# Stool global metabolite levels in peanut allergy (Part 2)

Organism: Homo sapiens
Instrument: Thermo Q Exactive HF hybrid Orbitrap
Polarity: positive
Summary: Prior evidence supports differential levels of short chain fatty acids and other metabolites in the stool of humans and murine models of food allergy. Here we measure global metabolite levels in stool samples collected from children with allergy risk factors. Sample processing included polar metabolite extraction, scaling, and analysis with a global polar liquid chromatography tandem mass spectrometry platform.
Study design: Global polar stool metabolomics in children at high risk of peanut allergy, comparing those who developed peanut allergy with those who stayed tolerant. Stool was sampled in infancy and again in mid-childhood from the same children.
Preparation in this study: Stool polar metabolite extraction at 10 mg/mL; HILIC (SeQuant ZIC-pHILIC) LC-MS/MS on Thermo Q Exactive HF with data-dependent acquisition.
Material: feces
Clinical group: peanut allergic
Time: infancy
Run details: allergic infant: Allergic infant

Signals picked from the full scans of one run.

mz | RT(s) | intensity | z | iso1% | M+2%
377.1934 | 446 | 4.0e5 | 1 | 23 | -
259.1301 | 446 | 3.4e5 | 1 | 15 | -
246.1458 | 446 | 2.5e5 | - | - | -
152.1286 | 446 | 2.1e5 | - | - | -
268.1388 | 446 | 1.9e5 | - | - | -
172.0609 | 446 | 1.8e5 | - | - | -
479.2822 | 446 | 1.5e5 | - | - | -
218.1028 | 447 | 8.7e5 | - | - | -
189.0874 | 447 | 7.8e5 | - | - | -
349.1590 | 447 | 6.9e5 | 1 | 26 | -
288.1066 | 447 | 5.7e5 | 1 | 19 | -
245.1132 | 447 | 3.9e5 | - | - | -
148.0973 | 447 | 2.7e5 | - | - | -
240.6454 | 447 | 2.5e5 | - | - | -
238.1272 | 447 | 1.9e5 | - | - | -
258.0987 | 447 | 1.6e5 | - | - | -
262.1660 | 447 | 1.6e5 | - | - | -
243.0874 | 447 | 1.6e5 | - | - | -
260.1506 | 447 | 1.5e5 | - | - | -
405.2079 | 447 | 1.5e5 | - | - | -
175.0719 | 447 | 1.5e5 | - | - | -
118.0868 | 447 | 1.5e5 | - | - | -
349.1618 | 448 | 8.6e5 | 1 | 21 | -
272.1116 | 448 | 6.3e5 | 1 | 17 | -
235.1118 | 448 | 3.1e5 | - | - | -
260.1139 | 448 | 2.9e5 | - | - | -
347.1219 | 448 | 2.3e5 | - | - | -
210.0759 | 448 | 2.1e5 | - | - | -
256.1398 | 448 | 1.7e5 | - | - | -
208.0972 | 448 | 1.6e5 | - | - | -
345.6601 | 448 | 1.6e5 | - | - | -
363.1195 | 448 | 1.4e5 | - | - | -
183.0517 | 450 | 7.5e5 | - | - | -
380.1320 | 450 | 2.6e5 | - | - | -
260.1118 | 450 | 2.5e5 | - | - | -
215.1035 | 450 | 2.4e5 | - | - | -
203.1025 | 450 | 2.1e5 | - | - | -
233.1123 | 450 | 2.0e5 | - | - | -
156.0772 | 450 | 1.7e5 | - | - | -
210.0770 | 450 | 1.7e5 | - | - | -
345.6560 | 450 | 1.6e5 | - | - | -
188.1289 | 450 | 1.6e5 | - | - | -
262.1638 | 450 | 1.6e5 | - | - | -
202.1081 | 450 | 1.5e5 | - | - | -
272.1139 | 452 | 6.7e5 | 1 | 16 | -
114.0666 | 452 | 3.8e5 | - | - | -
245.1143 | 452 | 2.8e5 | - | - | -
245.1331 | 452 | 2.0e5 | - | - | -
236.1140 | 452 | 1.9e5 | - | - | -
448.1898 | 452 | 1.7e5 | - | - | -
159.0654 | 452 | 1.6e5 | - | - | -
233.1141 | 452 | 1.5e5 | - | - | -
225.1242 | 452 | 1.5e5 | - | - | -
347.1258 | 452 | 1.5e5 | - | - | -
294.0997 | 452 | 1.4e5 | - | - | -
164.0922 | 453 | 6.6e5 | - | - | -
217.0977 | 453 | 6.3e5 | - | - | -
227.1660 | 453 | 5.8e5 | 1 | 12 | -
223.0717 | 453 | 4.0e5 | - | - | -
229.1068 | 453 | 3.6e5 | - | - | -
543.2765 | 453 | 2.8e5 | 1 | 32 | -
138.1159 | 453 | 2.3e5 | - | - | -
213.0993 | 453 | 2.1e5 | - | - | -
340.1734 | 453 | 2.0e5 | - | - | -
296.1507 | 453 | 2.0e5 | - | - | -
239.6357 | 453 | 1.7e5 | - | - | -
213.0869 | 453 | 1.6e5 | - | - | -
178.1078 | 453 | 1.6e5 | - | - | -
277.1383 | 453 | 1.6e5 | - | - | -
294.1019 | 453 | 1.5e5 | - | - | -
186.0876 | 455 | 5.9e5 | - | - | -
291.1925 | 455 | 4.7e5 | - | - | -
543.2716 | 455 | 4.0e5 | - | - | -
313.1160 | 455 | 2.7e5 | - | - | -
203.1032 | 455 | 2.7e5 | - | - | -
209.0929 | 455 | 2.5e5 | - | - | -
296.1477 | 455 | 2.4e5 | - | - | -
238.0738 | 455 | 1.8e5 | - | - | -
246.0385 | 455 | 1.8e5 | - | - | -
110.0717 | 455 | 1.5e5 | - | - | -
169.0975 | 457 | 9.4e5 | - | - | -
239.1348 | 457 | 7.1e5 | 2 | 22 | -
227.0421 | 457 | 6.7e5 | - | - | -
291.1900 | 457 | 4.6e5 | - | - | -
162.1128 | 457 | 4.6e5 | - | - | -
426.1963 | 457 | 4.3e5 | - | - | -
426.2007 | 457 | 4.2e5 | - | - | -
268.1281 | 457 | 3.6e5 | - | - | -
268.1302 | 457 | 3.2e5 | - | - | -
584.2977 | 457 | 3.0e5 | - | - | -
259.1518 | 457 | 2.9e5 | 2 | 45 | -
584.2910 | 457 | 2.9e5 | - | - | -
209.0917 | 457 | 2.8e5 | - | - | -
254.1034 | 457 | 2.6e5 | - | - | -
294.1193 | 457 | 2.2e5 | - | - | -
277.1408 | 457 | 2.1e5 | - | - | -
144.9826 | 457 | 2.0e5 | - | - | -
701.2724 | 457 | 1.7e5 | - | - | -
250.1452 | 457 | 1.6e5 | - | - | -
214.0713 | 457 | 1.6e5 | - | - | -
346.1411 | 457 | 1.5e5 | - | - | -
130.0762 | 458 | 5.6e5 | - | - | -
360.1634 | 458 | 5.3e5 | - | - | -
172.0800 | 458 | 3.7e5 | - | - | -
254.1010 | 458 | 3.0e5 | - | - | -
339.1683 | 458 | 2.8e5 | - | - | -
87.1004 | 458 | 2.6e5 | - | - | -
238.0753 | 458 | 2.3e5 | - | - | -
346.1093 | 458 | 1.8e5 | - | - | -
448.1947 | 458 | 1.7e5 | - | - | -
472.2068 | 458 | 1.5e5 | - | - | -
226.2913 | 458 | 1.5e5 | - | - | -
506.2334 | 458 | 1.5e5 | - | - | -
173.1289 | 460 | 5.0e5 | - | - | -
138.1160 | 460 | 4.8e5 | - | - | -
339.1648 | 460 | 4.6e5 | - | - | -
360.1668 | 460 | 3.4e5 | - | - | -
378.1289 | 460 | 3.4e5 | - | - | -
541.2614 | 460 | 3.0e5 | 1 | 46 | -
232.1288 | 460 | 2.1e5 | - | - | -
477.2604 | 460 | 2.0e5 | - | - | -
169.0693 | 460 | 1.8e5 | - | - | -
350.1225 | 460 | 1.5e5 | - | - | -
141.0354 | 461 | 9.1e5 | - | - | -
130.0231 | 461 | 9.1e5 | - | - | -
357.1470 | 461 | 7.8e5 | 1 | 24 | -
261.1461 | 461 | 6.4e5 | 1 | 22 | -
261.1435 | 461 | 6.3e5 | 1 | 23 | -
328.1585 | 461 | 5.3e5 | 1 | 11 | 28
378.1250 | 461 | 4.5e5 | - | - | -
133.0994 | 461 | 3.3e5 | - | - | -
354.1675 | 461 | 3.2e5 | - | - | -
278.1221 | 461 | 2.9e5 | - | - | -
306.1381 | 461 | 2.6e5 | - | - | -
340.1769 | 461 | 2.5e5 | - | - | -
337.1373 | 461 | 2.5e5 | - | - | -
330.1924 | 461 | 2.4e5 | - | - | -
472.2011 | 461 | 2.4e5 | - | - | -
476.1809 | 461 | 2.3e5 | - | - | -
333.1140 | 461 | 1.8e5 | - | - | -
300.3365 | 461 | 1.6e5 | - | - | -
298.1293 | 461 | 1.5e5 | - | - | -
131.7420 | 461 | 1.5e5 | - | - | -
324.1273 | 463 | 7.2e5 | - | - | -
132.1290 | 463 | 6.9e5 | - | - | -
367.1595 | 463 | 6.7e5 | 1 | 10 | -
227.1634 | 463 | 5.7e5 | - | - | -
250.0869 | 463 | 3.4e5 | - | - | -
541.2556 | 463 | 3.2e5 | 1 | 43 | -
267.0964 | 463 | 2.9e5 | - | - | -
242.1016 | 463 | 2.8e5 | - | - | -
114.0668 | 463 | 2.5e5 | - | - | -
330.1891 | 463 | 2.2e5 | - | - | -
290.1104 | 463 | 2.0e5 | - | - | -
292.1037 | 463 | 1.9e5 | - | - | -
292.1008 | 463 | 1.8e5 | - | - | -
285.1071 | 463 | 1.7e5 | - | - | -
130.0656 | 463 | 1.6e5 | - | - | -
379.1707 | 463 | 1.6e5 | - | - | -
521.2864 | 463 | 1.5e5 | - | - | -
147.0767 | 465 | 9.4e5 | - | - | -
260.0948 | 465 | 8.1e5 | 1 | 29 | -
152.0323 | 465 | 5.2e5 | - | - | -
328.1615 | 465 | 4.7e5 | 1 | 12 | 31
468.2169 | 465 | 4.2e5 | - | - | -
473.1852 | 465 | 3.8e5 | - | - | -
354.1638 | 465 | 3.4e5 | - | - | -
306.1353 | 465 | 2.5e5 | - | - | -
142.0500 | 465 | 2.3e5 | - | - | -
281.0727 | 465 | 2.2e5 | - | - | -
388.1695 | 465 | 2.2e5 | - | - | -
193.0588 | 465 | 2.1e5 | - | - | -
337.1411 | 465 | 2.0e5 | - | - | -
268.0894 | 465 | 1.8e5 | - | - | -
105.0429 | 465 | 1.4e5 | - | - | -
141.0367 | 467 | 7.6e5 | - | - | -
324.1300 | 467 | 6.4e5 | 1 | 23 | -
132.1301 | 467 | 6.2e5 | - | - | -
274.1745 | 467 | 3.7e5 | - | - | -
473.1909 | 467 | 2.8e5 | - | - | -
300.1254 | 467 | 2.5e5 | - | - | -
199.0834 | 467 | 2.3e5 | - | - | -
506.2330 | 467 | 2.2e5 | - | - | -
281.0755 | 467 | 2.2e5 | - | - | -
102.0555 | 467 | 2.0e5 | - | - | -
246.1778 | 467 | 1.8e5 | - | - | -
130.1037 | 467 | 1.4e5 | - | - | -
129.6982 | 467 | 1.4e5 | - | - | -
267.1075 | 468 | 1.0e6 | - | - | -
130.0766 | 468 | 1.0e6 | - | - | -
169.0976 | 468 | 9.9e5 | - | - | -
375.1743 | 468 | 9.1e5 | 1 | 33 | -
81.0454 | 468 | 5.0e5 | - | - | -
122.0717 | 468 | 3.0e5 | - | - | -
329.1324 | 468 | 2.8e5 | - | - | -
329.1437 | 468 | 2.8e5 | - | - | -
468.2220 | 468 | 2.7e5 | - | - | -
260.1480 | 468 | 2.0e5 | - | - | -
278.1248 | 468 | 1.7e5 | - | - | -
95.0610 | 470 | 1.1e6 | - | - | -
